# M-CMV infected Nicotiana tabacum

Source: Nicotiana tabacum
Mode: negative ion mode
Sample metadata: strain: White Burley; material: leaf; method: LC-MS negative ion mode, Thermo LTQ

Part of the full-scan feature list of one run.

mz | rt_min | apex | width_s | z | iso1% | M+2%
635.2 | 5.41 | 3.5e3 | 3 | - | - | -
813.7 | 5.41 | 3.2e3 | 10 | - | - | -
636.5 | 5.41 | 3.0e3 | 2 | - | - | -
807.4 | 5.41 | 2.8e3 | 6 | - | - | -
623.2 | 5.41 | 2.6e3 | 2 | - | - | -
337.4 | 5.41 | 2.6e3 | 6 | - | - | -
296.4 | 5.41 | 2.5e3 | 3 | - | - | -
134.1 | 5.41 | 2.2e3 | 9 | - | - | -
839.5 | 5.41 | 2.1e3 | 6 | - | - | -
358.8 | 5.41 | 1.9e3 | 3 | - | - | -
855.2 | 5.41 | 1.9e3 | 2 | - | - | -
723.6 | 5.41 | 1.9e3 | 10 | - | - | -
180.2 | 5.41 | 1.5e3 | 12 | - | - | -
733.7 | 5.41 | 1.4e3 | 4 | 1 | 66 | -
737.7 | 5.41 | 1.2e3 | 4 | - | - | -
156.2 | 5.41 | 8.4e2 | 3 | - | - | -
535.5 | 5.41 | 7.3e2 | 5 | - | - | -
651.0 | 5.42 | 3.6e3 | 4 | - | - | -
529.4 | 5.42 | 1.9e3 | 4 | - | - | -
796.7 | 5.42 | 1.7e3 | 2 | - | - | -
363.4 | 5.42 | 1.7e3 | 2 | - | - | -
756.4 | 5.42 | 1.6e3 | 9 | - | - | -
494.8 | 5.42 | 1.6e3 | 4 | - | - | -
915.4 | 5.42 | 1.3e3 | 3 | - | - | -
984.8 | 5.42 | 7.2e2 | 3 | - | - | -
716.9 | 5.42 | 4.3e3 | 4 | - | - | -
770.8 | 5.42 | 3.7e3 | 3 | - | - | -
441.4 | 5.42 | 3.3e3 | 2 | - | - | -
843.0 | 5.42 | 3.3e3 | 3 | - | - | -
342.8 | 5.42 | 2.2e3 | 3 | - | - | -
780.6 | 5.42 | 2.1e3 | 11 | - | - | -
952.3 | 5.42 | 1.5e3 | 5 | - | - | -
443.5 | 5.42 | 1.4e3 | 12 | - | - | -
890.5 | 5.42 | 1.2e3 | 2 | - | - | -
479.5 | 5.42 | 1.1e3 | 6 | - | - | -
379.4 | 5.43 | 2.2e3 | 2 | - | - | -
286.4 | 5.43 | 2.2e3 | 4 | - | - | -
728.6 | 5.43 | 2.1e3 | 2 | - | - | -
772.8 | 5.43 | 1.8e3 | 5 | - | - | -
729.6 | 5.43 | 1.7e3 | 3 | - | - | -
175.1 | 5.43 | 1.2e3 | 4 | - | - | -
553.5 | 5.43 | 9.7e2 | 6 | - | - | -
767.7 | 5.44 | 3.0e3 | 12 | - | - | -
776.6 | 5.44 | 2.2e3 | 13 | - | - | -
425.5 | 5.44 | 2.1e3 | 7 | - | - | -
457.2 | 5.44 | 2.0e3 | 8 | - | - | -
527.4 | 5.44 | 1.8e3 | 6 | - | - | -
287.3 | 5.44 | 1.5e3 | 3 | - | - | -
854.7 | 5.44 | 1.3e3 | 2 | - | - | -
467.5 | 5.44 | 1.3e3 | 3 | - | - | -
748.6 | 5.44 | 1.2e3 | 6 | - | - | -
350.4 | 5.44 | 1.2e3 | 2 | - | - | -
972.7 | 5.44 | 8.8e2 | 3 | - | - | -
779.6 | 5.45 | 3.5e3 | 7 | - | - | -
673.6 | 5.45 | 3.1e3 | 9 | - | - | -
939.4 | 5.45 | 2.3e3 | 7 | - | - | -
106.1 | 5.45 | 2.2e3 | 4 | - | - | -
512.5 | 5.45 | 1.7e3 | 2 | - | - | -
182.2 | 5.45 | 1.6e3 | 10 | - | - | -
541.6 | 5.45 | 1.5e3 | 2 | - | - | -
547.5 | 5.45 | 1.2e3 | 4 | - | - | -
621.5 | 5.45 | 1.1e3 | 4 | - | - | -
491.5 | 5.45 | 1.0e3 | 5 | - | - | -
493.5 | 5.45 | 9.6e2 | 3 | - | - | -
857.0 | 5.45 | 3.1e3 | 3 | - | - | -
808.3 | 5.45 | 3.0e3 | 19 | - | - | -
437.5 | 5.45 | 2.5e3 | 5 | - | - | -
172.3 | 5.45 | 2.4e3 | 4 | - | - | -
596.6 | 5.45 | 2.0e3 | 3 | - | - | -
411.4 | 5.45 | 2.0e3 | 3 | - | - | -
685.7 | 5.45 | 1.7e3 | 5 | - | - | -
747.1 | 5.45 | 1.6e3 | 6 | - | - | -
889.6 | 5.45 | 1.3e3 | 4 | - | - | -
526.5 | 5.45 | 9.2e2 | 3 | - | - | -
695.6 | 5.46 | 2.8e3 | 4 | - | - | -
597.5 | 5.46 | 1.8e3 | 16 | - | - | -
713.4 | 5.46 | 1.8e3 | 4 | - | - | -
587.7 | 5.46 | 1.3e3 | 3 | - | - | -
226.4 | 5.47 | 3.3e3 | 4 | - | - | -
709.7 | 5.47 | 2.8e3 | 6 | - | - | -
545.5 | 5.47 | 1.4e3 | 5 | - | - | -
383.5 | 5.47 | 1.4e3 | 6 | - | - | -
451.6 | 5.47 | 1.3e3 | 9 | - | - | -
247.2 | 5.47 | 1.2e3 | 3 | - | - | -
469.5 | 5.47 | 1.0e3 | 7 | - | - | -
453.5 | 5.47 | 9.8e2 | 5 | - | - | -
631.7 | 5.47 | 7.9e2 | 5 | - | - | -
374.6 | 5.48 | 3.6e3 | 4 | - | - | -
407.5 | 5.48 | 2.6e3 | 9 | - | - | -
415.3 | 5.48 | 2.6e3 | 4 | - | - | -
716.5 | 5.48 | 2.4e3 | 4 | - | - | -
757.6 | 5.48 | 2.3e3 | 12 | - | - | -
811.7 | 5.48 | 2.0e3 | 7 | - | - | -
983.3 | 5.48 | 1.7e3 | 4 | - | - | -
191.2 | 5.48 | 8.7e2 | 4 | - | - | -
809.7 | 5.48 | 4.2e3 | 5 | - | - | -
675.4 | 5.48 | 2.7e3 | 5 | - | - | -
867.5 | 5.48 | 2.4e3 | 4 | - | - | -
388.2 | 5.48 | 1.3e3 | 3 | - | - | -
250.3 | 5.48 | 1.3e3 | 10 | - | - | -
